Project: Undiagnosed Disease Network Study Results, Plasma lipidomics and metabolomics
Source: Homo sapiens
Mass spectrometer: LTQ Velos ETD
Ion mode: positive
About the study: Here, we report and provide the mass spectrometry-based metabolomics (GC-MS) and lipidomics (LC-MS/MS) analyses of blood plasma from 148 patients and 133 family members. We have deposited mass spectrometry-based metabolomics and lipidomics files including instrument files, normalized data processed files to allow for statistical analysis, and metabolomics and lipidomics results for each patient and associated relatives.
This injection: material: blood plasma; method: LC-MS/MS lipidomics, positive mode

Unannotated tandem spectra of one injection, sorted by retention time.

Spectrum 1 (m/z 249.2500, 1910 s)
118.1094, 28%
132.1282, 100%
175.1545, 1%
189.1256, 3%
191.2010, 1%
203.1554, 2%
205.2010, 1%
207.0708, 2%
213.2220, 1%
221.0887, 1%
231.1444, 12%
232.0653, 1%

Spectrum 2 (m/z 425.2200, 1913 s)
123.0549, 10%
237.1074, 7%
239.2162, 6%
251.1993, 8%
281.2262, 7%
295.2505, 14%
311.2636, 7%
337.3246, 10%
343.1231, 6%
351.2352, 10%
365.1704, 100%
367.1904, 18%
379.3125, 7%
383.1959, 9%
389.2798, 13%
406.4347, 16%
407.3095, 69%
408.3690, 23%

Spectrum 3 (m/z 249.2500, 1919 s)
118.1271, 27%
123.1049, 1%
132.1702, 100%
132.9730, 1%
189.1880, 3%
191.1307, 1%
203.1446, 2%
205.2205, 1%
207.2095, 2%
221.2078, 1%
231.1469, 12%
232.1529, 2%

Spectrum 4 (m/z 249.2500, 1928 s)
118.1078, 27%
132.1294, 100%
189.1176, 2%
191.1538, 1%
193.1980, 1%
203.1140, 3%
207.1299, 2%
221.1390, 2%
231.1618, 13%
232.2177, 1%

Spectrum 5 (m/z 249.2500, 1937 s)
118.1200, 26%
132.1006, 100%
132.8761, 1%
187.1524, 1%
189.0697, 2%
191.0819, 1%
203.1865, 2%
207.1522, 2%
221.2505, 2%
231.1355, 10%
232.1256, 1%

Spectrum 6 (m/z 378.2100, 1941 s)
99.0446, 73%
100.9908, 56%
285.0017, 62%
318.2076, 76%
360.2704, 100%

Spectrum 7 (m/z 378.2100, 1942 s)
99.1031, 3%
101.0902, 3%
113.1092, 2%
115.1334, 5%
157.1324, 4%
195.1965, 4%
196.0793, 3%
318.1883, 12%
319.2936, 5%
320.1406, 3%
332.0551, 4%
334.2987, 4%
335.7267, 3%
343.1581, 5%
359.2767, 3%
360.2118, 35%
361.2681, 22%
378.2105, 100%

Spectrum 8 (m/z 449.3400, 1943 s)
142.1335, 9%
239.2177, 11%
290.3259, 11%
291.1887, 12%
309.2435, 6%
335.1693, 28%
349.3077, 8%
361.2780, 9%
367.2602, 6%
369.3717, 11%
389.1572, 39%
390.2141, 6%
391.2159, 19%
403.3992, 10%
405.4254, 7%
413.3002, 14%
431.2654, 100%
432.2061, 24%

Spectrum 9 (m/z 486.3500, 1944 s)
106.0495, 68%
115.0265, 65%
141.1361, 65%
209.0572, 63%
230.7965, 63%
235.2648, 66%
265.1401, 100%
269.8637, 65%
307.2943, 66%
401.1550, 99%
440.1444, 60%
486.3467, 97%

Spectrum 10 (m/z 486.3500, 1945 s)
283.2799, 6%
398.2144, 6%
399.2652, 100%
401.2264, 19%
403.9911, 7%
410.1873, 5%
412.2933, 7%
423.3640, 5%
425.3544, 7%
426.1978, 25%
427.1461, 6%
428.2647, 12%
440.4786, 7%
442.1038, 5%
450.2781, 6%
451.3217, 15%
468.2762, 61%
469.2871, 66%

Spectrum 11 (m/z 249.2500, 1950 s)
118.0738, 26%
132.0937, 100%
187.1244, 1%
189.1281, 2%
191.1422, 2%
203.1996, 2%
205.1594, 1%
207.0537, 2%
213.1563, 1%
221.1675, 1%
231.1355, 11%
232.1507, 1%

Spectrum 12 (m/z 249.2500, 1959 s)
118.1294, 26%
132.1420, 100%
189.2170, 2%
191.1245, 1%
203.1823, 2%
205.1396, 1%
207.1538, 2%
221.2372, 1%
231.1962, 11%

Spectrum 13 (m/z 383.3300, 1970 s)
123.1134, 1%
163.2005, 1%
195.0847, 1%
239.2324, 1%
247.2650, 1%
251.0953, 1%
253.1539, 2%
295.1758, 2%
301.2768, 1%
309.1399, 1%
323.1545, 4%
325.1372, 1%
327.0883, 3%
341.2540, 1%
347.3481, 1%
365.3141, 11%
366.3325, 1%
383.3279, 100%

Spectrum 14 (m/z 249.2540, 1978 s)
118.1367, 29%
132.1209, 100%
161.1818, 1%
189.1372, 3%
191.1839, 1%
203.2440, 2%
205.0882, 1%
207.1981, 2%
221.2083, 2%
231.1234, 10%
232.0958, 1%

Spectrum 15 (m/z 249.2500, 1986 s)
118.1244, 27%
123.0653, 1%
132.1203, 100%
189.1524, 3%
191.1426, 1%
203.1184, 2%
207.1721, 2%
213.1797, 1%
221.2590, 2%
231.1306, 13%
232.1643, 1%

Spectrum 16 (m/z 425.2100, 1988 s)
237.2087, 6%
239.1627, 7%
293.3171, 6%
295.1193, 14%
307.2761, 6%
309.2435, 6%
311.1951, 7%
337.2281, 12%
351.2416, 6%
365.2253, 100%
366.3412, 6%
367.1947, 15%
379.2281, 11%
381.2838, 6%
389.2716, 8%
406.4592, 10%
407.3116, 60%
408.2861, 19%

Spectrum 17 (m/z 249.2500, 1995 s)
118.1214, 27%
132.1013, 100%
189.1512, 2%
191.0958, 1%
203.1613, 2%
207.1462, 2%
213.2131, 1%
221.2020, 1%
231.1487, 11%

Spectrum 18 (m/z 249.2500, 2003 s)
118.0831, 27%
132.1277, 100%
161.1616, 1%
189.1547, 2%
191.0569, 1%
203.1649, 2%
207.0500, 2%
221.2368, 2%
231.1266, 13%
232.1989, 1%

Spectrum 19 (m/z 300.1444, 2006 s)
199.0432, 24%
200.1497, 21%
225.2766, 6%
226.1656, 4%
237.0880, 6%
240.2348, 15%
241.1654, 7%
242.1880, 5%
243.1809, 5%
254.2027, 5%
255.3097, 4%
256.2280, 6%
258.1229, 9%
264.1404, 7%
265.1889, 5%
272.0675, 5%
282.1998, 100%
283.1738, 75%

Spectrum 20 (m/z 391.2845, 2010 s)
113.0827, 33%
114.1095, 20%
149.0062, 100%
150.0183, 44%
167.0055, 18%
168.0005, 9%
195.2457, 5%
261.2426, 10%
262.1223, 14%
279.0674, 49%
280.1233, 88%
332.0149, 14%
333.0678, 7%
334.1218, 6%
356.3599, 5%
373.2597, 11%
374.1959, 28%
375.2100, 25%

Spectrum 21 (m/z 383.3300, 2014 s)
123.1333, 7%
137.1531, 7%
247.2194, 10%
251.1239, 7%
253.1555, 13%
269.2306, 6%
271.2722, 6%
295.2040, 13%
301.2050, 11%
309.2579, 10%
323.2395, 27%
325.1840, 10%
327.1504, 23%
337.3158, 6%
339.3016, 6%
347.3392, 7%
365.3023, 100%
366.3605, 11%

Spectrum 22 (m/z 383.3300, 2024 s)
123.1171, 8%
137.1578, 8%
157.1123, 8%
239.1439, 12%
247.2016, 11%
251.1136, 8%
253.1563, 18%
269.1179, 8%
295.1268, 17%
301.2517, 15%
309.1661, 10%
323.1770, 34%
325.1544, 12%
327.1685, 25%
337.3474, 7%
347.2443, 9%
365.2590, 100%
366.2009, 13%

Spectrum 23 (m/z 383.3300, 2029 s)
123.0413, 8%
157.1031, 8%
163.1100, 9%
237.1930, 7%
239.1965, 7%
247.2308, 9%
251.1172, 11%
253.2036, 17%
295.1569, 16%
301.2413, 11%
309.1707, 9%
323.2180, 27%
325.1562, 10%
327.1130, 24%
337.3062, 11%
347.2593, 6%
365.2582, 100%
366.2440, 7%

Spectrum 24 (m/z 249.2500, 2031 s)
118.1200, 29%
132.1308, 100%
189.0578, 3%
191.1387, 1%
203.1952, 2%
207.1374, 2%
221.1277, 2%
231.1358, 12%
232.0674, 1%

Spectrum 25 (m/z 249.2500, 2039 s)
118.1282, 27%
132.1196, 100%
189.0548, 3%
191.2299, 2%
203.2197, 2%
205.1679, 1%
207.1584, 2%
213.1950, 1%
221.1818, 1%
231.1566, 11%

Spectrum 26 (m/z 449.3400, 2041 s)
239.1981, 10%
290.1939, 6%
291.2418, 13%
309.3262, 6%
319.3272, 8%
335.0995, 34%
349.2974, 7%
361.2955, 11%
369.3942, 7%
375.2805, 8%
387.3297, 8%
389.2411, 51%
391.1938, 20%
403.3105, 10%
405.3235, 8%
413.3482, 16%
431.2922, 100%
432.2406, 20%
